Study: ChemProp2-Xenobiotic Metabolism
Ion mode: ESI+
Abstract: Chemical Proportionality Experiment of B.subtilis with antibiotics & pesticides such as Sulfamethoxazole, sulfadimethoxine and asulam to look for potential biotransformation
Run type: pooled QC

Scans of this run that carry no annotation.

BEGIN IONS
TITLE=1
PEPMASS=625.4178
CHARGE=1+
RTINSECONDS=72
74.0971 999
147.1858 81
183.1622 247
185.1593 372
END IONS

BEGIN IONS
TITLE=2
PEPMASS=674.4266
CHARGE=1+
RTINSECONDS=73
74.0971 999
147.1856 140
183.1624 956
185.1594 149
292.2253 42
END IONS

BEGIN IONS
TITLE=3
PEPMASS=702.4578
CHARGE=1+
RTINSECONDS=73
74.0971 999
147.1852 136
183.1623 835
185.1594 181
303.3166 101
END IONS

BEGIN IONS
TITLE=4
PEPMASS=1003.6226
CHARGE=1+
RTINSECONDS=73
74.0970 691
147.1856 137
183.1626 999
185.1594 195
292.2270 106
303.3240 107
401.2950 294
403.2914 450
556.6552 57
END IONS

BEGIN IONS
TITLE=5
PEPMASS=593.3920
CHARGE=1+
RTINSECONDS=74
74.0971 999
118.1235 41
121.0173 54
147.1855 105
183.1622 554
185.1597 105
217.7688 237
303.3260 63
405.3396 41
END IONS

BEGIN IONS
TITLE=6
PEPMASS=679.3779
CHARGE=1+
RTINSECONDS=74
74.0971 676
96.0787 73
132.0552 999
134.0523 202
147.1848 75
183.1625 226
185.1592 52
205.1440 151
221.0043 53
221.0262 83
241.1194 148
350.1864 81
352.1800 53
532.6167 41
END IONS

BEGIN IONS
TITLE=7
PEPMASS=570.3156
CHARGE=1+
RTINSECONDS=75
74.0972 755
96.0781 74
132.0553 999
134.0522 249
147.1847 67
183.1629 112
205.1438 101
241.1207 58
303.3267 122
303.9751 56
314.9680 59
460.7236 59
END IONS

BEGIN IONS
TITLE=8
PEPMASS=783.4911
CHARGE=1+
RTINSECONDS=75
74.0971 905
140.1492 52
147.1852 95
183.1624 999
185.1594 143
292.2268 80
303.3409 87
401.2942 129
403.2896 79
517.6202 48
532.9095 43
613.1964 60
END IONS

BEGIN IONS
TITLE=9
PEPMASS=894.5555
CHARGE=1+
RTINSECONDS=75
74.0971 835
147.1856 174
183.1623 999
185.1593 287
292.2265 62
294.2249 60
401.2935 142
403.2918 244
END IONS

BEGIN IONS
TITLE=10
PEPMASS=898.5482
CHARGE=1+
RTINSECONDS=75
73.8981 55
74.0971 999
82.0099 81
95.0656 62
133.9394 60
147.1857 152
172.0689 63
183.1626 607
185.1596 703
280.7847 70
303.3282 77
403.2901 246
405.2863 202
END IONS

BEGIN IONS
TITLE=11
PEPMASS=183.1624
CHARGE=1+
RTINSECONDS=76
56.9430 58
57.0706 85
72.9378 158
74.0971 999
90.9482 90
102.9485 66
113.9640 402
131.9744 241
132.9588 54
141.9586 61
155.1182 65
155.9749 157
159.9693 113
177.9566 83
END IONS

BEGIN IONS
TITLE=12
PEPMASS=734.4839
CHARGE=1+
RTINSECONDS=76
74.0971 999
147.1857 140
183.1623 591
185.1593 546
294.2241 53
END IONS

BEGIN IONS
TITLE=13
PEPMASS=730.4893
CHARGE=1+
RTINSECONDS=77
74.0971 999
147.1857 132
183.1625 868
185.1594 165
292.2281 42
END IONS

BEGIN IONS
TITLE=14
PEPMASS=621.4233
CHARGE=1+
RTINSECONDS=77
74.0971 999
147.1856 105
183.1624 546
185.1595 129
END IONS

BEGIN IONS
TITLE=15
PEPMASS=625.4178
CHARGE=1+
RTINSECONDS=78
74.0971 999
147.1860 85
183.1624 242
185.1595 358
END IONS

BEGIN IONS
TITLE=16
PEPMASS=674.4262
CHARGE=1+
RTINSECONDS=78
74.0971 999
147.1861 156
183.1626 825
185.1597 160
224.9104 55
END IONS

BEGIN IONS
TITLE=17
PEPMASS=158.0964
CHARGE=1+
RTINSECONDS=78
55.9351 62
72.0815 57
78.9977 61
97.0081 244
106.9924 186
113.0601 66
125.0028 746
128.9510 36
146.9616 44
153.9557 34
158.0966 999
END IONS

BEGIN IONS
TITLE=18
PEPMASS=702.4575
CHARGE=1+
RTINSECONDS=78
74.0970 999
147.1855 109
183.1624 812
185.1595 196
272.9096 42
294.2260 42
303.3369 132
END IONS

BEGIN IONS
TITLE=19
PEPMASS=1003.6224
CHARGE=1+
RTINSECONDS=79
74.0971 608
147.1855 142
161.9432 53
183.1624 999
185.1594 280
202.0879 50
285.7716 55
357.6802 55
392.7254 58
401.2940 340
403.2921 280
827.8329 56
END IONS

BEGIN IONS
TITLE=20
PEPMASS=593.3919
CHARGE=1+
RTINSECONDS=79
74.0971 999
147.1855 131
183.1625 476
185.1593 112
217.7793 246
303.3198 53
310.3070 43
495.2758 42
END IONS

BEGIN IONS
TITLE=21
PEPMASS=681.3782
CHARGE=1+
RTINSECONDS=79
74.0971 695
96.0791 89
111.1051 66
132.0552 999
134.0526 549
183.1620 221
185.1591 111
205.1439 165
229.2563 62
241.1203 160
243.1165 148
303.3328 137
352.1809 64
447.0060 66
END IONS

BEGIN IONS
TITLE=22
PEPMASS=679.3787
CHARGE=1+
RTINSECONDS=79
74.0971 693
96.0787 111
132.0553 999
134.0524 200
147.1853 69
183.1622 300
185.1586 60
205.1439 171
218.2688 279
241.1204 178
303.3216 58
350.1859 127
352.1834 68
530.3433 46
END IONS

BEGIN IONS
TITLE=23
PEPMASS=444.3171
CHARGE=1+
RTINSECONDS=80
57.0707 111
74.0971 999
82.7554 58
84.0806 55
224.6580 129
END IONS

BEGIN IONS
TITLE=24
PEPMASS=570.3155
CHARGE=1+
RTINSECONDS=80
74.0971 800
96.0786 165
132.0553 999
134.0519 293
183.1620 168
205.1451 108
241.1204 79
278.7379 58
393.8988 52
END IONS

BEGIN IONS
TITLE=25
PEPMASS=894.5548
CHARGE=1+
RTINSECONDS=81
74.0970 889
147.1855 166
183.1624 999
185.1594 324
292.2284 56
294.2254 48
401.2937 154
403.2913 217
END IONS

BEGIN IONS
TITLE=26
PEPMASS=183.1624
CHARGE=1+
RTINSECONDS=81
56.9429 63
57.0706 92
70.0658 40
72.9378 170
74.0971 999
90.9482 85
102.9485 55
113.9640 470
131.9744 294
141.9589 64
155.1181 62
155.9748 161
159.9692 134
177.9567 73
END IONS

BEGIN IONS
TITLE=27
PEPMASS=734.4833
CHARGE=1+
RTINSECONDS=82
74.0971 999
147.1856 143
183.1624 545
185.1593 486
219.0865 42
END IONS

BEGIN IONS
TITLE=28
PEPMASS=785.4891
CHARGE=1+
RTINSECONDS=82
59.0170 45
67.9381 41
74.0971 999
147.1852 149
183.1626 885
185.1594 332
219.8011 178
292.2274 69
401.2905 51
403.2917 114
438.0716 44
457.2653 46
508.7259 46
559.9508 44
END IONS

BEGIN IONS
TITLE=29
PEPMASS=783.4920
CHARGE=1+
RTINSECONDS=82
59.8974 50
74.0970 999
147.1858 148
181.1592 45
183.1623 976
185.1589 163
292.2274 80
401.2936 132
403.2901 104
461.1639 46
662.6833 50
END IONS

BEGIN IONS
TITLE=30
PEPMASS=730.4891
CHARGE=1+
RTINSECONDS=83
74.0971 999
147.1856 150
183.1623 788
185.1593 150
292.2285 40
END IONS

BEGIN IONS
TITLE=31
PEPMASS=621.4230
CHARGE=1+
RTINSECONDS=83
74.0971 999
147.1857 89
183.1623 486
185.1593 120
END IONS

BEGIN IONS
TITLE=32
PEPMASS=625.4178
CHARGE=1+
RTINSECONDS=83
74.0971 999
75.1003 44
147.1858 80
183.1625 260
185.1594 391
END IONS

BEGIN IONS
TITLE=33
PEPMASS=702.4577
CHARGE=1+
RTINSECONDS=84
74.0971 999
147.1857 153
183.1624 820
185.1594 201
303.3196 107
END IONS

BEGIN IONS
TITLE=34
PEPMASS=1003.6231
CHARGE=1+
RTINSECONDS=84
74.0970 615
147.1856 117
183.1623 999
185.1590 282
253.7340 66
292.2270 90
401.2935 251
403.2896 344
767.1790 53
END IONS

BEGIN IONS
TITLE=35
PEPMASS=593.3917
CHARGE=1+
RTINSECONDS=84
74.0970 999
91.0578 40
147.1850 86
183.1626 422
185.1593 107
217.7659 211
303.3327 51
END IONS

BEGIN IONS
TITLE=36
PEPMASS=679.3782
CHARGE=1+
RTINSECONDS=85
74.0971 554
96.0786 89
132.0552 999
134.0522 195
147.1857 72
183.1625 245
184.1654 42
185.1586 72
205.1439 148
219.9456 137
241.1208 101
350.1859 67
352.1840 82
617.9846 43
END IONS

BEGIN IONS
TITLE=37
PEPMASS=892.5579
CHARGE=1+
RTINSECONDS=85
74.0970 751
147.1858 136
183.1624 999
185.1594 155
292.2288 68
401.2921 211
403.2899 140
END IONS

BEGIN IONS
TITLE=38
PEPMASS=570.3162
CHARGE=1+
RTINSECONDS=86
74.0971 725
96.0787 190
132.0553 999
134.0525 314
134.0621 50
183.1629 142
205.1439 87
209.1649 54
241.1210 87
303.3350 62
484.9776 52
492.1214 57
END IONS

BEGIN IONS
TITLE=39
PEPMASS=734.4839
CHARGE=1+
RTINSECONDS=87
74.0971 999
147.1858 140
183.1624 586
185.1593 550
294.2244 47
END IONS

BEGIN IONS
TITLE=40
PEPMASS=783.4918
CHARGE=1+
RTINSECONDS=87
74.0971 811
147.1853 112
183.1625 999
185.1592 134
207.9405 44
292.2254 46
303.3329 91
401.2924 84
403.2933 65
END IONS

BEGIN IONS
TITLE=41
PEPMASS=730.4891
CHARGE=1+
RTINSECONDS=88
74.0971 999
147.1856 146
183.1624 891
185.1593 176
END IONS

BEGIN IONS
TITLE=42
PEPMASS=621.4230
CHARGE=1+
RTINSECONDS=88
74.0971 999
147.1857 95
183.1624 532
185.1594 134
END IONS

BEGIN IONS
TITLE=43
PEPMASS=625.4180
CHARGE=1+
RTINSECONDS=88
74.0971 999
147.1855 108
183.1626 232
185.1593 319
END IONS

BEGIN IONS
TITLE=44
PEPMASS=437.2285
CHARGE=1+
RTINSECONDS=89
74.0971 428
178.0864 128
180.1021 51
188.1072 198
228.0654 333
228.1020 100
246.0763 109
256.0969 339
274.1074 294
300.0871 67
318.0973 999
336.1075 112
346.1277 89
364.1393 198
END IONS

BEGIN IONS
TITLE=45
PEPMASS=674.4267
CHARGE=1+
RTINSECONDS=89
74.0971 999
147.1857 155
183.1624 968
185.1594 224
END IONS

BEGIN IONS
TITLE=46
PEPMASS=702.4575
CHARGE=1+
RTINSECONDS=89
74.0971 999
147.1856 125
183.1624 887
185.1596 169
221.8674 76
292.2296 40
550.7397 44
END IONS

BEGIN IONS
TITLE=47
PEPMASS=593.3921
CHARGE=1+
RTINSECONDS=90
74.0970 999
147.1856 74
183.1624 452
185.1593 117
205.9074 43
303.3361 161
END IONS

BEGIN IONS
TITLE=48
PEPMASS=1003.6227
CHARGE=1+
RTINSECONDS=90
71.0685 51
74.0971 638
147.1856 141
183.1625 999
185.1590 314
292.2275 90
303.3238 63
401.2943 376
403.2889 369
407.4001 73
509.1436 59
735.4772 67
849.2921 65
END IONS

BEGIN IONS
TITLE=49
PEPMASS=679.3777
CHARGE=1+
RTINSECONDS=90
74.0971 767
96.0786 61
132.0551 999
134.0519 193
147.1852 71
183.1621 261
185.1595 70
205.1440 194
241.1203 160
243.1180 93
350.1844 72
352.1841 89
402.2256 42
END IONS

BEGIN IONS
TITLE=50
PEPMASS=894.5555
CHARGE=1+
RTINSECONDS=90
74.0971 931
147.1858 200
183.1623 999
185.1594 381
219.9016 57
219.9262 41
292.2278 77
294.2256 71
401.2938 157
403.2905 225
405.2884 43
END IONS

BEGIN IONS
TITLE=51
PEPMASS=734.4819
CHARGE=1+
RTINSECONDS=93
74.0971 999
147.1856 175
154.1027 48
183.1625 598
185.1594 553
405.2881 47
550.6300 41
END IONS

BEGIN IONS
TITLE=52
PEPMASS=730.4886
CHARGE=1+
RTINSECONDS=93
74.0971 999
147.1856 153
183.1624 845
185.1594 158
292.2278 51
END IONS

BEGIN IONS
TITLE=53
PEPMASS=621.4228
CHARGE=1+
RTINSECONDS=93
74.0970 999
147.1857 98
183.1623 480
185.1594 139
END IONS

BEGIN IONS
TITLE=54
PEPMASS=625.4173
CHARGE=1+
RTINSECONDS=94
74.0971 999
147.1857 81
183.1624 252
185.1593 351
219.0597 101
END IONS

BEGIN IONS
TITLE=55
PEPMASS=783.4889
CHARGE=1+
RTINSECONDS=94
74.0971 999
102.1306 48
143.0524 51
147.1857 133
183.1623 998
185.1597 157
292.2286 70
294.2203 52
401.2940 81
403.2913 107
745.9805 61
END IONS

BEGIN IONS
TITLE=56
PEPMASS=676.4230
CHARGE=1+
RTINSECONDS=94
74.0970 999
147.1855 114
183.1626 716
185.1590 355
END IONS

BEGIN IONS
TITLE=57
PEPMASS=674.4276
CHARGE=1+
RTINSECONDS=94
74.0971 999
147.1855 173
183.1625 770
185.1595 144
END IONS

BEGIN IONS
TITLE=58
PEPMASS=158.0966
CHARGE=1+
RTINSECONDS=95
55.9351 66
72.0815 79
78.9977 83
97.0080 253
106.9923 180
113.0601 84
125.0028 755
128.9510 43
146.9611 35
148.0182 43
158.0965 999
END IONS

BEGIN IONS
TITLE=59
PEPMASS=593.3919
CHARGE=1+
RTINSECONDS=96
74.0971 999
137.9676 57
147.1856 60
150.1168 44
183.1623 635
185.1595 193
273.8162 41
289.8499 43
303.3121 74
303.3472 87
END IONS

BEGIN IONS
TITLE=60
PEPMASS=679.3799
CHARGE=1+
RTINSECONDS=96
74.0971 604
96.0787 61
132.0552 999
134.0524 202
183.1620 250
185.1590 62
205.1439 133
241.1202 119
243.1177 46
303.3283 119
350.1848 66
352.1856 49
526.2876 55
END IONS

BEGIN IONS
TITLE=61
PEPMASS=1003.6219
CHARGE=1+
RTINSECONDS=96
74.0971 655
147.1852 88
183.1624 999
184.1651 66
185.1588 296
192.1265 55
292.2284 73
401.2971 257
403.2908 393
509.1456 58
570.3391 56
END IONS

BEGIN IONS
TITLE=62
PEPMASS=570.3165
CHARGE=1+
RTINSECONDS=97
74.0970 777
96.0785 134
127.8514 47
132.0553 999
134.0522 273
147.1858 75
163.1638 51
183.1628 108
205.1446 114
243.1189 88
243.1546 56
251.8307 59
256.0166 59
303.3222 146
END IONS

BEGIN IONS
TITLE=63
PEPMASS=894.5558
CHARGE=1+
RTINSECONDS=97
74.0971 705
147.1859 155
183.1624 999
185.1595 299
292.2285 70
294.2257 56
401.2946 146
403.2918 223
405.2863 50
END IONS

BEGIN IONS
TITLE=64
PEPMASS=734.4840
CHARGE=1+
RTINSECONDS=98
74.0971 999
147.1855 130
183.1624 550
185.1593 507
END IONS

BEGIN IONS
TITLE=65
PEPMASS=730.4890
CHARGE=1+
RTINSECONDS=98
74.0971 999
147.1857 138
183.1624 911
185.1593 171
292.2280 45
END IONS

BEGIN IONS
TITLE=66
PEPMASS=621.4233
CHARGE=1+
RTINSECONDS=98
74.0970 999
147.1857 101
183.1623 575
185.1592 130
END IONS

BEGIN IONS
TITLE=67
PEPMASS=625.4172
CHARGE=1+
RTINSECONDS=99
74.0971 999
147.1859 120
183.1623 250
185.1593 429
217.9923 142
303.3252 54
END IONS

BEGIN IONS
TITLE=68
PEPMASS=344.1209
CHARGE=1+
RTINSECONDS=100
57.0706 128
74.0970 999
92.0500 41
108.0448 106
156.0114 606
271.0317 266
END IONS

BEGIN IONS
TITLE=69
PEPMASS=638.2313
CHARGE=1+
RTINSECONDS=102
74.0970 999
183.1625 115
303.3351 63
END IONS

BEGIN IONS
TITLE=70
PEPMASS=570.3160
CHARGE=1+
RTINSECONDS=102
71.9635 60
74.0970 732
96.0786 109
132.0552 999
134.0522 312
170.9973 56
183.1620 96
205.1454 93
241.1188 83
367.2281 54
570.3148 77
END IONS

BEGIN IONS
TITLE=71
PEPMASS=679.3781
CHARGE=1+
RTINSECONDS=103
74.0970 634
96.0787 85
132.0552 999
134.0526 201
147.1856 51
183.1623 270
185.1584 91
205.1440 190
241.1194 123
243.1174 89
350.1867 76
352.1836 98
END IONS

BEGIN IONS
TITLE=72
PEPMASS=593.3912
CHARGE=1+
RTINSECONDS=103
74.0970 999
78.0862 52
147.1856 83
183.1622 522
185.1590 163
365.2420 40
END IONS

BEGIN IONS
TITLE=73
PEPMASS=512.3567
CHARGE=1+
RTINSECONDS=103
74.0971 999
147.1854 76
183.1626 266
185.1593 74
END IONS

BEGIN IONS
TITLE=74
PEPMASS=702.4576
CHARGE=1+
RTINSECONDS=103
74.0971 999
147.1855 115
183.1622 965
185.1591 215
303.3323 127
472.7619 44
END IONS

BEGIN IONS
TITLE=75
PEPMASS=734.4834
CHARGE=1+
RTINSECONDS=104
74.0971 999
147.1857 125
183.1624 486
185.1593 498
END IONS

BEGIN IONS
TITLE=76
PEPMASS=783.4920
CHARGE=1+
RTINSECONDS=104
74.0971 761
147.1854 153
183.1624 999
185.1597 162
254.0281 42
292.2280 112
401.2925 88
403.2913 115
479.9495 40
492.8323 44
END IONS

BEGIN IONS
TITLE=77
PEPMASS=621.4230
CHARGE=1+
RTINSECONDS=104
74.0970 999
147.1856 102
183.1623 480
185.1593 122
END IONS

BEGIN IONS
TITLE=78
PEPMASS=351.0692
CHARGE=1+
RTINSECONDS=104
173.0948 212
205.0848 999
217.2507 161
287.1094 41
351.0692 959
END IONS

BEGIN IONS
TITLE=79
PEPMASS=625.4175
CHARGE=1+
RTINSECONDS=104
74.0971 999
147.1854 89
183.1624 226
185.1593 328
END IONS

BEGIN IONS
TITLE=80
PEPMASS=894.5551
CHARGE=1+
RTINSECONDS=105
74.0970 807
147.1856 167
183.1624 999
185.1594 306
292.2280 76
294.2248 55
401.2920 158
403.2901 212
END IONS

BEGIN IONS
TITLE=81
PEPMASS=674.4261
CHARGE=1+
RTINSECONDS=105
74.0971 999
147.1853 155
183.1624 927
185.1591 177
222.2156 58
END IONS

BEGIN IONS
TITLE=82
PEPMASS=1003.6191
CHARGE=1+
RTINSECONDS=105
74.0971 576
84.9572 46
147.1855 170
148.8445 61
183.1625 999
185.1586 238
224.8654 66
274.2943 53
292.2328 53
401.2943 252
403.2906 344
END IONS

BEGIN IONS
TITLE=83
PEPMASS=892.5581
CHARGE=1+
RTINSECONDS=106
74.0971 746
147.1858 147
183.1623 999
185.1594 159
292.2280 72
401.2935 242
403.2930 143
END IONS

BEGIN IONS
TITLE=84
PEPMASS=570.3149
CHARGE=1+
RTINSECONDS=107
74.0970 780
96.0786 121
132.0552 999
134.0523 249
174.9273 41
183.1628 126
205.1419 79
257.7629 44
266.1837 47
408.8556 53
END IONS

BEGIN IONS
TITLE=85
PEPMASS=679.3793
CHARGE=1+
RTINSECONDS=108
74.0970 604
96.0787 101
132.0551 999
134.0523 199
147.1855 41
183.1625 240
185.1587 74
205.1444 128
241.1208 121
350.1854 62
352.1844 95
END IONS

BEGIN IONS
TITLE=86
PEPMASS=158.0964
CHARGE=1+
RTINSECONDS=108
55.9351 81
72.0815 61
78.9977 81
97.0080 247
106.9923 208
113.0598 85
125.0027 817
128.9510 39
146.9613 40
158.0964 999
END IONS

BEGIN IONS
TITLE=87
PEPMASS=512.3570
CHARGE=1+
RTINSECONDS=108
74.0971 999
147.1855 63
183.1624 225
185.1591 63
END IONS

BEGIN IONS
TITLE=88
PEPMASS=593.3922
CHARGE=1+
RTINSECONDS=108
67.8888 46
74.0970 999
147.1852 138
183.1624 472
185.1591 112
390.3598 45
449.3640 48
END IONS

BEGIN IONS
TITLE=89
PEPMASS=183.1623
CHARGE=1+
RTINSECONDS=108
56.9430 83
57.0706 88
72.9378 215
74.0971 999
90.9482 97
102.9486 52
113.9640 541
131.9744 333
132.9591 45
141.9586 80
155.1181 67
155.9748 138
159.9693 167
177.9563 75
END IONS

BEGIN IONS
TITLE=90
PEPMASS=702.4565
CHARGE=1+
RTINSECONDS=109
74.0971 999
103.0392 40
147.1856 163
183.1625 769
185.1593 221
292.2291 54
END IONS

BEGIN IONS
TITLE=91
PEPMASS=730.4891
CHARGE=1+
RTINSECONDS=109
74.0971 999
147.1857 129
183.1624 855
185.1594 170
292.2281 47
END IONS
